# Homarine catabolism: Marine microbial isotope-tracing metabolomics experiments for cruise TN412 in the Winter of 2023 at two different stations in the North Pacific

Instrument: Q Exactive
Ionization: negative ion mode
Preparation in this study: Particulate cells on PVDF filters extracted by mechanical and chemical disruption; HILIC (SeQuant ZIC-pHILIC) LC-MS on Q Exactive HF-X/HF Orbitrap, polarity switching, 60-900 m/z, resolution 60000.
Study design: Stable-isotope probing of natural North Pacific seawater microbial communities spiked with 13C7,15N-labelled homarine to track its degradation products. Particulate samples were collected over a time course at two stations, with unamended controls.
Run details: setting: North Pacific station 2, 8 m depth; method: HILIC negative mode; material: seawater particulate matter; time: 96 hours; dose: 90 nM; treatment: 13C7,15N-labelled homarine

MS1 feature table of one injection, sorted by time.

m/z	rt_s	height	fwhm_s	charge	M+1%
293.140	137	2.5e5	5	-	-
165.091	137	2.2e5	3	-	-
169.086	137	2.1e5	4	-	-
173.118	137	2.1e5	4	-	-
383.208	137	2.0e5	9	1	25
293.151	137	2.0e5	4	-	-
397.187	137	2.0e5	6	-	-
195.066	137	2.0e5	5	-	-
399.202	137	1.9e5	5	-	-
395.171	137	1.8e5	6	1	19
143.071	137	1.8e5	5	-	-
391.162	137	1.8e5	5	-	-
235.109	137	1.7e5	5	-	-
291.109	137	1.3e5	4	-	-
127.039	137	1.3e5	5	-	-
327.135	137	1.3e5	5	-	-
297.171	137	1.2e5	5	-	-
113.060	137	1.1e5	5	-	-
109.065	137	1.0e5	4	-	-
313.166	137	1.0e5	5	-	-
111.044	137	1.0e5	5	-	-
223.097	137	9.8e4	7	-	-
211.097	137	9.8e4	4	-	-
149.096	137	9.1e4	4	-	-
151.039	137	9.1e4	14	-	-
311.150	137	9.0e4	5	-	-
413.182	137	9.0e4	6	-	-
357.215	137	8.9e4	5	-	-
61.036	137	8.7e4	52	-	-
111.081	137	8.4e4	4	-	-
411.166	137	7.8e4	5	-	-
316.188	137	7.5e4	4	-	-
355.177	137	7.0e4	6	-	-
127.076	137	6.8e4	7	-	-
83.049	137	6.5e4	6	-	-
405.192	137	6.5e4	5	-	-
209.082	137	6.5e4	5	-	-
286.177	137	6.2e4	8	-	-
61.037	137	5.9e4	7	-	-
71.013	137	5.1e4	39	-	-
214.109	137	5.0e4	19	-	-
199.105	138	5.2e5	5	2	32
215.118	138	4.5e5	6	2	29
201.124	138	1.8e5	5	-	-
139.006	138	1.3e5	4	-	-
199.061	138	1.2e5	7	-	-
115.039	138	1.2e5	5	-	-
309.135	138	9.6e4	6	-	-
257.103	138	9.1e4	4	-	-
247.119	138	6.9e4	4	-	-
189.084	138	5.1e4	5	-	-
101.060	139	3.0e5	8	-	-
207.103	140	9.4e4	6	-	-
272.019	140	7.2e4	51	-	-
135.081	140	5.2e4	5	-	-
182.047	140	4.8e4	18	-	-
74.992	141	4.8e4	9	-	-
90.970	142	5.6e4	28	-	-
241.120	142	5.3e4	6	-	-
96.044	142	5.1e4	29	-	-
134.054	142	4.8e4	7	-	-
141.055	143	8.0e4	7	-	-
179.071	143	7.1e4	7	-	-
417.229	143	5.8e4	13	-	-
117.928	143	5.8e4	69	-	-
186.115	143	5.4e4	7	-	-
229.935	143	5.0e4	29	-	-
61.017	143	3.9e5	14	-	-
208.110	143	2.1e5	14	-	-
242.105	145	5.1e4	9	-	-
61.017	146	2.5e5	9	-	-
211.912	146	6.0e4	9	-	-
164.057	146	4.9e4	9	-	-
61.027	148	7.3e4	13	-	-
114.935	149	5.3e4	13	-	-
170.996	149	5.3e4	13	-	-
612.797	150	2.1e5	49	-	-
265.130	150	1.7e5	9	-	-
393.177	150	6.2e4	16	-	-
208.612	150	5.9e4	17	-	-
632.793	151	8.0e4	33	-	-
209.045	152	4.9e4	18	-	-
559.815	153	9.5e4	18	-	-
685.776	154	6.5e4	13	-	-
144.975	156	1.9e5	73	-	-
113.023	157	4.4e5	15	-	-
162.902	157	7.0e4	9	-	-
61.001	158	3.3e5	18	-	-
718.762	158	8.0e4	18	-	-
115.039	158	5.0e4	31	-	-
272.019	158	6.6e4	8	-	-
239.140	158	5.1e4	54	-	-
85.028	159	2.0e5	66	-	-
824.726	159	1.0e5	6	-	-
132.019	160	6.0e4	7	-	-
252.100	160	5.1e4	23	-	-
367.882	161	2.5e5	45	-	-
178.062	161	5.8e4	49	-	-
184.007	161	5.6e4	18	-	-
146.024	161	5.3e4	12	-	-
